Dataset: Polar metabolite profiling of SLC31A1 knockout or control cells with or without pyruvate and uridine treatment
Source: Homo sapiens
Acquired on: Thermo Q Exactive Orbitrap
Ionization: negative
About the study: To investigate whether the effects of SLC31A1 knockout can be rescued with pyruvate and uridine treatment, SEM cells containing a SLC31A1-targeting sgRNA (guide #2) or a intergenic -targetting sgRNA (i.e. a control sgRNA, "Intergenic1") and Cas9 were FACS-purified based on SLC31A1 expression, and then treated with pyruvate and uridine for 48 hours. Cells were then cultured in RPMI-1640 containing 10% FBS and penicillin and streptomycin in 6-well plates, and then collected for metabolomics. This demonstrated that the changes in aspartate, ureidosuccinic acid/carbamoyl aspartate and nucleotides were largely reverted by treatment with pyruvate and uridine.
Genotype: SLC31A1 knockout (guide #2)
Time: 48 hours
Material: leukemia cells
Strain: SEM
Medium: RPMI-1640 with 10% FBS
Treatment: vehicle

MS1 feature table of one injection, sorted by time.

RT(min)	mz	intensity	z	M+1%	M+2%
11.60	611.150	1.7e5	-	-	-
11.60	365.073	1.6e5	-	-	-
11.60	235.010	1.4e5	-	-	-
11.60	154.047	1.1e5	-	-	-
11.60	225.538	9.5e4	-	-	-
11.60	229.036	8.6e4	-	-	-
11.60	393.048	8.5e4	-	-	-
11.60	115.076	8.0e4	-	-	-
11.60	439.074	7.9e4	-	-	-
11.62	363.094	2.0e5	-	-	-
11.62	108.004	3.8e5	-	-	-
11.62	142.015	3.0e5	-	-	-
11.62	288.950	1.7e5	1	20	-
11.62	308.073	9.5e4	-	-	-
11.62	154.947	8.5e4	-	-	-
11.62	209.976	7.9e4	-	-	-
11.65	186.005	5.7e5	-	-	-
11.65	439.054	4.6e5	1	15	-
11.65	617.156	2.2e5	-	-	-
11.65	272.041	2.0e5	-	-	-
11.65	172.958	1.1e5	-	-	-
11.65	269.015	8.8e4	-	-	-
11.65	390.037	8.0e4	-	-	-
11.67	96.960	1.5e6	-	-	-
11.67	391.033	2.0e5	-	-	-
11.67	119.035	1.8e5	-	-	-
11.67	304.982	9.5e4	-	-	-
11.67	150.002	8.6e4	-	-	-
11.69	313.004	6.1e5	-	-	-
11.69	438.058	1.1e5	-	-	-
11.70	122.991	6.7e5	-	-	-
11.70	217.036	5.0e5	-	-	-
11.70	124.017	4.9e5	-	-	-
11.70	308.979	4.5e5	1	10	-
11.70	293.052	4.0e5	-	-	-
11.70	125.024	3.4e5	-	-	-
11.70	91.022	3.2e5	-	-	-
11.70	123.009	2.3e5	-	-	-
11.70	511.075	1.5e5	-	-	-
11.70	512.095	1.3e5	-	-	-
11.70	216.909	1.2e5	-	-	-
11.70	118.942	1.0e5	-	-	-
11.70	611.113	1.0e5	-	-	-
11.70	261.073	9.2e4	-	-	-
11.70	306.998	7.6e4	-	-	-
11.72	513.091	4.1e5	-	-	-
11.72	362.085	4.5e5	-	-	-
11.72	320.063	1.6e5	-	-	-
11.72	461.095	9.4e4	-	-	-
11.75	108.004	9.5e5	-	-	-
11.75	351.038	5.4e5	-	-	-
11.75	211.002	1.7e5	-	-	-
11.75	78.959	1.3e5	-	-	-
11.75	350.042	1.2e5	-	-	-
11.75	514.094	9.1e4	-	-	-
11.75	467.068	9.1e4	-	-	-
11.75	322.981	8.5e4	-	-	-
11.77	153.989	4.2e5	-	-	-
11.77	257.981	2.7e5	-	-	-
11.77	153.945	1.4e5	-	-	-
11.77	123.994	1.2e5	-	-	-
11.77	185.112	8.6e4	-	-	-
11.77	362.993	8.3e4	-	-	-
11.80	197.973	4.5e5	-	-	-
11.80	482.962	2.9e5	1	6	-
11.80	233.030	2.0e5	-	-	-
11.80	362.051	1.6e5	-	-	-
11.80	237.025	1.5e5	-	-	-
11.80	229.036	1.1e5	-	-	-
11.80	347.062	1.1e5	-	-	-
11.80	504.931	9.6e4	-	-	-
11.80	199.008	7.9e4	-	-	-
11.80	112.999	7.9e4	-	-	-
11.80	379.069	7.7e4	-	-	-
11.83	198.062	5.4e5	-	-	-
11.83	365.037	3.3e5	-	-	-
11.83	154.049	3.2e5	-	-	-
11.83	347.026	2.4e5	-	-	-
11.83	197.970	2.1e5	-	-	-
11.83	197.909	1.8e5	-	-	-
11.83	300.036	1.7e5	-	-	-
11.83	110.000	1.2e5	-	-	-
11.83	463.986	1.0e5	1	20	-
11.83	449.093	9.5e4	-	-	-
11.83	239.020	9.0e4	-	-	-
11.83	166.054	8.8e4	-	-	-
11.83	625.112	8.0e4	-	-	-
11.85	351.057	1.8e5	-	-	-
11.85	290.968	1.3e5	-	-	-
11.85	244.046	5.0e5	-	-	-
11.85	112.988	4.0e5	-	-	-
11.85	98.490	2.2e5	-	-	-
11.85	219.969	2.2e5	-	-	-
11.85	197.957	2.2e5	-	-	-
11.85	198.019	1.7e5	-	-	-
11.85	164.018	1.5e5	-	-	-
11.85	197.966	1.5e5	-	-	-
11.85	153.976	1.5e5	-	-	-
11.85	251.962	9.2e4	-	-	-
11.88	207.015	1.1e6	-	-	-
11.88	151.994	1.1e6	-	-	-
11.88	110.991	8.8e5	-	-	-
11.88	107.991	3.7e5	-	-	-
11.88	138.986	3.2e5	-	-	-
11.88	168.984	2.7e5	-	-	-
11.88	449.075	2.5e5	-	-	-
11.88	167.989	1.7e5	-	-	-
11.88	305.063	1.4e5	-	-	-
11.88	123.986	1.2e5	-	-	-
11.88	302.997	8.4e4	-	-	-
11.90	197.996	1.6e6	-	-	-
11.90	111.009	1.6e6	1	8	-
11.90	136.994	1.4e6	1	7	7
11.90	197.994	1.3e6	-	-	-
11.90	198.986	1.1e6	-	-	-
11.90	135.986	9.1e5	-	-	-
11.90	197.999	5.4e5	-	-	-
11.90	335.062	4.9e5	-	-	-
11.90	139.994	3.0e5	-	-	-
11.90	212.989	2.8e5	-	-	-
11.90	294.994	2.1e5	-	-	-
11.90	229.959	1.5e5	-	-	-
11.90	471.100	1.5e5	1	11	-
11.90	390.982	1.3e5	-	-	-
11.90	448.078	9.9e4	-	-	-
11.90	221.030	8.5e4	-	-	-
11.90	281.015	7.8e4	-	-	-
11.93	125.007	8.7e5	-	-	-
11.93	154.002	7.4e5	-	-	-
11.93	154.005	3.2e5	-	-	-
11.93	318.047	2.8e5	1	32	-
11.93	96.004	2.2e5	-	-	-
11.93	126.986	1.7e5	-	-	-
11.93	123.994	1.7e5	-	-	-
11.93	161.036	1.5e5	-	-	-
11.93	310.988	9.4e4	-	-	-
11.93	497.079	9.1e4	-	-	-
11.93	458.903	8.6e4	-	-	-
11.93	483.079	8.5e4	-	-	-
11.93	422.067	8.3e4	-	-	-
11.95	481.085	7.6e4	-	-	-
11.95	333.047	1.5e6	-	-	-
11.95	338.989	5.3e5	1	10	-
11.95	154.047	2.6e5	-	-	-
11.95	395.084	2.2e5	-	-	-
11.95	375.058	1.3e5	-	-	-
11.95	146.025	1.1e5	-	-	-
11.95	309.965	9.7e4	-	-	-
11.95	90.992	9.0e4	-	-	-
11.95	359.063	8.8e4	-	-	-
11.95	187.025	8.7e4	-	-	-
11.95	457.048	8.0e4	-	-	-
11.97	257.981	1.0e5	-	-	-
11.98	226.018	6.6e5	1	18	-
11.98	359.026	5.0e5	1	16	-
11.98	321.047	4.5e5	1	11	-
11.98	583.117	1.5e5	1	34	-
11.98	182.994	1.1e5	-	-	-
11.98	419.085	9.9e4	-	-	-
11.98	185.112	9.0e4	-	-	-
12.00	363.038	1.6e6	-	-	-
12.00	604.071	1.7e5	-	-	-
12.00	453.089	7.1e5	-	-	-
12.00	421.063	5.0e5	-	-	-
12.00	236.998	1.2e5	-	-	-
12.00	599.112	1.2e5	1	16	-
12.00	647.087	1.1e5	1	19	-
12.00	357.047	1.1e5	1	34	-
12.00	201.041	1.1e5	-	-	-
12.00	115.076	9.7e4	-	-	-
12.03	247.010	5.8e5	-	-	-
12.03	171.030	1.3e5	-	-	-
12.03	507.100	1.2e5	-	-	-
12.03	138.002	9.4e4	-	-	-
12.05	538.084	9.3e4	-	-	-
12.05	362.042	4.3e5	-	-	-
12.05	364.041	2.5e5	-	-	-
12.05	198.060	2.3e5	-	-	-
12.05	185.009	1.8e5	-	-	-
12.05	383.054	1.6e5	-	-	-
12.05	154.006	1.5e5	-	-	-
12.05	369.000	9.5e4	-	-	-
12.05	491.105	9.4e4	-	-	-
12.05	189.021	9.4e4	-	-	-
12.05	455.094	9.0e4	-	-	-
12.05	84.009	8.8e4	-	-	-
12.05	439.074	8.6e4	-	-	-
12.05	337.059	8.5e4	-	-	-
12.08	80.965	1.1e6	-	-	-
12.08	454.093	1.8e5	-	-	-
12.08	274.057	1.1e5	-	-	-
12.08	168.013	8.6e4	-	-	-
12.08	495.080	8.3e4	-	-	-
12.08	78.959	8.0e4	-	-	-
12.08	481.978	7.8e4	-	-	-
12.11	87.009	4.9e5	-	-	-
12.11	153.990	3.0e5	-	-	-
12.11	469.084	2.8e5	1	21	-
12.11	237.025	2.0e5	-	-	-
12.11	301.021	1.1e5	-	-	-
12.11	219.051	1.1e5	-	-	-
12.11	114.020	1.0e5	-	-	-
12.11	134.047	9.7e4	-	-	-
12.13	380.053	1.5e6	-	-	-
12.13	461.058	8.8e5	1	19	-
12.13	212.003	3.9e5	-	-	-
12.13	263.041	1.9e5	1	5	-
12.13	287.041	1.6e5	-	-	-
12.13	197.914	1.4e5	-	-	-
12.13	336.065	8.1e4	-	-	-
12.13	171.067	7.7e4	-	-	-
12.16	75.009	5.1e5	-	-	-
12.16	338.045	2.8e5	-	-	-
12.16	153.991	2.6e5	-	-	-
12.16	71.014	1.9e5	-	-	-
12.16	363.057	1.1e5	-	-	-
12.16	559.098	1.1e5	-	-	-
12.16	86.025	1.1e5	-	-	-
12.16	493.064	8.6e4	-	-	-
12.18	304.079	6.3e5	1	13	-
12.18	286.068	1.7e5	1	18	-
12.18	198.061	1.1e5	-	-	-
12.18	289.057	8.4e4	-	-	-
12.18	112.012	8.4e4	-	-	-
12.18	345.047	8.2e4	-	-	-
12.20	257.031	4.0e5	-	-	-
12.20	385.063	7.7e4	-	-	-
12.21	173.009	1.3e6	1	10	-
12.21	259.046	5.7e5	-	-	-
12.21	247.046	1.3e5	-	-	-
12.21	288.036	1.1e5	-	-	-
12.21	193.036	1.1e5	-	-	-
12.21	154.048	9.3e4	-	-	-
12.23	267.072	2.7e5	-	-	-
12.23	420.048	1.1e5	-	-	-
12.23	339.058	9.2e5	1	13	-
12.23	421.043	4.2e5	1	15	-
12.23	291.036	3.1e5	1	18	-
12.23	449.057	2.4e5	-	-	-
12.23	487.073	1.1e5	-	-	-
12.23	171.139	9.9e4	-	-	-
12.23	535.094	9.7e4	-	-	-
12.23	249.062	8.6e4	-	-	-
12.23	177.041	7.9e4	-	-	-
12.26	123.056	9.2e4	-	-	-
12.26	155.018	7.9e4	-	-	-
12.28	251.041	8.5e4	-	-	-
12.28	307.031	5.6e5	-	-	-
12.31	88.988	1.0e6	-	-	-
12.31	115.040	8.7e4	-	-	-
12.31	377.053	8.0e4	-	-	-
12.34	229.977	3.6e5	-	-	-
12.34	378.049	2.9e5	1	35	-
12.34	185.987	1.8e5	-	-	-
12.34	431.047	1.8e5	1	19	-
12.34	403.052	1.6e5	-	-	-
12.34	317.052	1.2e5	-	-	-
12.36	356.027	1.0e5	-	-	-
12.36	80.965	8.5e5	-	-	-
12.36	141.019	2.1e5	-	-	-
12.39	249.025	2.1e5	-	-	-
12.39	137.025	9.1e4	-	-	-
12.39	509.079	8.9e4	-	-	-
12.41	405.068	1.6e5	-	-	-
12.41	383.048	2.8e5	-	-	-
12.41	533.079	1.5e5	-	-	-
12.41	197.996	1.2e5	-	-	-
12.41	611.114	8.6e4	-	-	-
12.44	257.982	6.7e5	-	-	-
12.44	312.037	4.3e5	1	15	-
12.44	371.026	2.1e5	1	16	-
12.44	71.014	1.8e5	-	-	-
12.44	154.004	1.4e5	-	-	-
12.44	259.985	1.1e5	-	-	-
12.44	396.971	9.4e4	-	-	-
12.44	138.986	9.1e4	-	-	-
12.44	276.988	7.7e4	-	-	-
12.46	87.009	5.7e5	-	-	-
12.46	565.105	1.3e5	1	25	-
12.46	97.029	7.6e4	-	-	-
12.48	391.053	1.3e5	-	-	-
12.49	216.015	1.3e6	1	8	-
12.49	172.025	4.5e5	-	-	-
12.49	427.054	3.2e5	1	22	-
12.49	451.074	3.2e5	1	26	-
12.52	257.982	2.5e5	-	-	-
12.54	261.025	4.9e5	-	-	-
12.54	387.058	2.2e5	-	-	-
12.57	361.042	6.5e5	-	-	-
12.57	426.057	9.9e4	-	-	-
12.59	257.982	1.7e5	-	-	-
12.59	339.047	1.2e5	-	-	-
12.59	153.990	1.1e5	-	-	-
12.62	353.037	3.3e5	-	-	-
12.62	515.089	3.1e5	-	-	-
12.62	309.047	1.6e5	-	-	-
12.62	495.080	8.9e4	-	-	-
12.62	166.999	7.6e4	-	-	-
12.64	381.032	1.8e5	-	-	-
12.66	391.032	8.2e4	-	-	-
12.67	185.009	1.5e5	-	-	-
12.67	579.028	1.1e5	1	22	-
12.67	477.069	9.6e4	-	-	-
12.67	154.003	9.4e4	-	-	-
12.70	285.025	1.6e5	1	18	-
12.70	369.009	1.3e5	-	-	-
12.70	397.043	8.0e4	-	-	-
12.70	241.036	7.5e4	-	-	-
12.72	187.966	4.3e5	-	-	-
12.72	143.976	2.4e5	-	-	-
12.72	231.051	1.4e5	-	-	-
12.72	154.003	8.4e4	-	-	-
12.75	153.991	8.3e4	-	-	-
12.75	162.894	8.3e4	-	-	-
12.77	245.030	3.2e5	-	-	-
12.77	345.059	1.2e5	-	-	-
12.77	89.024	7.3e5	-	-	-
12.77	159.030	7.0e5	1	6	-
12.77	303.036	3.1e5	-	-	-
12.80	231.015	7.6e5	1	11	-
12.80	189.041	1.2e5	-	-	-
12.82	169.014	6.9e5	1	8	-
12.82	493.063	1.1e5	-	-	-
12.85	187.025	2.5e5	-	-	-
12.85	477.090	8.7e4	1	24	-
12.88	349.042	2.6e5	1	14	-
12.88	537.105	1.7e5	1	15	-
12.88	379.033	1.6e5	-	-	-
12.88	215.997	7.8e4	-	-	-
12.90	157.014	2.5e5	-	-	-
12.90	219.015	2.4e5	-	-	-
12.90	139.004	1.2e5	-	-	-
12.90	297.047	1.0e5	-	-	-
12.90	581.101	8.9e4	-	-	-
12.93	80.965	7.8e5	-	-	-
12.93	210.986	1.4e5	-	-	-
12.93	154.003	8.1e4	-	-	-
12.95	379.015	1.2e5	1	17	-
12.95	101.024	7.6e5	-	-	-
12.95	73.029	1.7e5	-	-	-
12.95	317.016	8.3e4	-	-	-
12.98	112.988	2.6e5	-	-	-
13.00	105.019	7.0e5	-	-	-
13.00	307.031	5.2e5	1	11	-
13.02	257.982	1.2e5	-	-	-
13.03	293.052	1.3e5	-	-	-
13.06	659.094	1.5e5	1	25	-
13.06	292.978	1.4e5	-	-	-
13.06	370.956	1.1e5	-	-	-
13.08	365.037	1.6e5	1	14	-
13.08	140.983	1.3e5	-	-	-
13.11	72.993	1.3e5	-	-	-
13.13	128.007	2.4e5	-	-	-
13.15	367.053	2.5e5	1	13	-
13.18	343.031	1.2e5	-	-	-
13.23	387.058	2.3e5	1	16	-
13.23	467.069	8.0e4	-	-	-
13.24	319.031	5.5e5	-	-	-
13.24	419.047	5.2e5	-	-	-
13.24	153.019	9.2e4	-	-	-
13.28	373.042	3.0e5	1	18	-
13.28	487.073	8.6e4	-	-	-
13.28	420.051	8.3e4	-	-	-
13.29	345.059	1.5e5	1	18	-
13.29	265.020	9.4e4	-	-	-
13.31	159.528	1.4e5	-	-	-
13.31	172.062	7.6e4	-	-	-
13.31	146.046	7.5e4	-	-	-
13.34	240.052	4.9e5	1	13	-
13.34	289.020	4.3e5	1	14	-
13.34	216.052	1.8e5	-	-	-
13.34	533.079	1.3e5	-	-	-
13.36	342.045	4.0e5	-	-	-
13.36	364.027	7.8e4	-	-	-
13.36	286.021	7.6e4	-	-	-
13.38	275.041	1.4e6	-	-	-
13.38	355.052	1.1e5	-	-	-
13.39	197.010	2.7e5	-	-	-
13.39	227.020	1.9e5	1	4	-
13.42	331.031	4.0e5	-	-	-
13.42	479.068	2.4e5	-	-	-
13.42	435.079	2.4e5	-	-	-
13.42	433.063	2.1e5	1	19	-
13.42	437.058	1.8e5	-	-	-
13.42	276.045	1.7e5	1	20	-
13.47	273.025	1.9e5	-	-	-
13.55	174.041	8.2e4	-	-	-
13.60	259.010	2.3e5	1	13	-
13.65	112.988	1.8e5	-	-	-
13.67	393.032	1.1e5	-	-	-
13.67	285.026	1.9e5	-	-	-
13.75	395.048	8.6e4	-	-	-
13.75	271.010	2.0e5	1	18	-
13.75	359.063	1.2e5	1	17	-
13.75	442.933	9.9e4	-	-	-
13.80	336.058	7.6e4	1	22	-
13.83	198.955	1.1e5	-	-	-
13.91	170.010	1.8e5	-	-	-
13.93	275.041	8.0e5	1	12	3
13.93	541.068	1.3e5	-	-	-
